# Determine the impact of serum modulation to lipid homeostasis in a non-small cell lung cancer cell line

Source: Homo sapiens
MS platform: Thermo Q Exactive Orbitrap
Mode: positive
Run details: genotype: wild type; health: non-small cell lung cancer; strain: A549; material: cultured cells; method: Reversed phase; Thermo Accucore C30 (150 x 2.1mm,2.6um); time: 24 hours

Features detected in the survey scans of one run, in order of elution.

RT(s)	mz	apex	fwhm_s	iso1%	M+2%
1737	484.462	6.3e4	4	-	-
1737	267.174	6.1e4	5	-	-
1737	965.929	8.4e4	10	-	-
1737	575.560	8.1e4	300	-	-
1737	852.248	6.5e4	8	-	-
1737	998.287	6.3e4	22	-	-
1738	390.222	8.1e4	5	-	-
1738	1251.304	6.7e4	4	-	-
1738	643.325	6.1e4	13	-	-
1739	578.437	7.5e4	19	-	-
1739	825.772	6.1e4	10	-	-
1740	287.164	6.3e4	9	-	-
1740	533.528	6.1e4	91	-	-
1741	614.178	7.9e4	50	-	-
1742	836.842	7.3e4	6	-	-
1742	330.209	6.6e4	13	-	-
1742	480.244	6.3e4	6	-	-
1743	481.443	2.6e5	547	-	-
1743	322.176	8.7e4	4	-	-
1743	984.275	7.4e4	25	-	-
1743	764.574	6.6e4	7	-	-
1743	607.456	9.6e4	97	-	-
1745	588.316	1.2e5	308	-	-
1746	516.426	6.5e4	6	-	-
1747	1378.324	1.1e5	336	-	-
1747	596.328	7.2e4	10	-	-
1747	540.448	6.8e4	3	-	-
1747	292.133	1.8e5	532	-	-
1747	852.248	6.4e4	17	-	-
1747	764.573	6.0e4	8	-	-
1748	538.508	9.8e4	313	-	-
1748	1356.322	8.4e4	55	-	-
1748	426.306	7.6e4	72	-	-
1748	644.492	7.6e4	320	-	-
1748	541.793	6.7e4	34	-	-
1748	543.339	7.9e4	40	-	-
1749	285.184	2.4e5	754	-	-
1749	468.389	1.3e5	699	-	-
1749	849.633	7.1e4	83	-	-
1749	638.627	6.1e4	41	-	-
1749	391.108	6.1e4	22	-	-
1750	273.184	8.3e4	560	-	-
1750	590.368	6.2e4	6	-	-
1750	701.603	6.1e4	11	-	-
1750	355.368	1.2e5	523	-	-
1750	631.332	6.5e4	6	-	-
1750	288.195	6.4e4	40	-	-
1750	566.541	6.4e4	49	-	-
1750	410.165	6.0e4	45	-	-
1751	575.257	7.6e4	48	-	-
1751	552.485	7.2e4	75	-	-
1751	340.393	6.5e4	18	-	-
1751	481.156	1.3e5	479	-	-
1751	595.164	6.3e4	69	-	-
1751	656.399	6.0e4	26	-	-
1752	630.332	1.4e5	5	-	-
1752	256.263	8.5e4	482	-	-
1752	448.185	6.6e4	35	-	-
1752	596.378	6.5e4	58	-	-
1752	587.310	8.8e4	309	-	-
1755	425.214	6.8e4	37	-	-
1756	610.595	9.0e4	453	-	-
1756	686.182	6.6e4	27	-	-
1757	1250.300	1.3e5	370	-	-
1758	546.528	2.2e5	492	-	-
1758	596.328	7.4e4	15	-	-
1758	578.437	7.2e4	42	-	-
1758	1058.293	6.0e4	26	-	-
1758	419.315	1.2e5	591	-	-
1758	541.793	6.9e4	23	-	-
1759	269.069	1.0e5	724	-	-
1759	593.569	1.3e5	408	-	-
1759	467.427	6.9e4	2	-	-
1759	280.162	6.5e4	16	-	-
1760	642.322	2.8e5	1055	-	-
1760	373.097	1.9e5	766	-	-
1760	311.164	1.2e5	338	-	-
1760	253.195	1.1e5	465	-	-
1760	547.531	9.4e4	432	-	-
1760	763.415	9.1e4	226	-	-
1760	362.211	7.4e4	276	-	-
1760	418.230	7.0e4	9	-	-
1760	673.492	6.9e4	42	-	-
1760	521.326	6.4e4	22	-	-
1760	424.290	6.2e4	16	-	-
1760	272.258	6.2e4	3	-	-
1760	636.476	6.2e4	10	-	-
1760	298.346	6.1e4	10	-	-
1761	384.295	2.6e5	994	-	-
1761	836.237	9.5e4	400	-	-
1761	465.127	8.0e4	23	-	-
1761	430.087	7.0e4	33	-	-
1761	332.221	6.8e4	30	-	-
1761	998.287	6.8e4	66	-	-
1761	441.325	6.7e4	23	-	-
1761	391.108	6.3e4	5	-	-
1761	565.353	6.2e4	19	-	-
1761	528.373	6.7e4	60	-	-
1761	380.336	6.3e4	48	-	-
1762	265.158	6.3e4	10	-	-
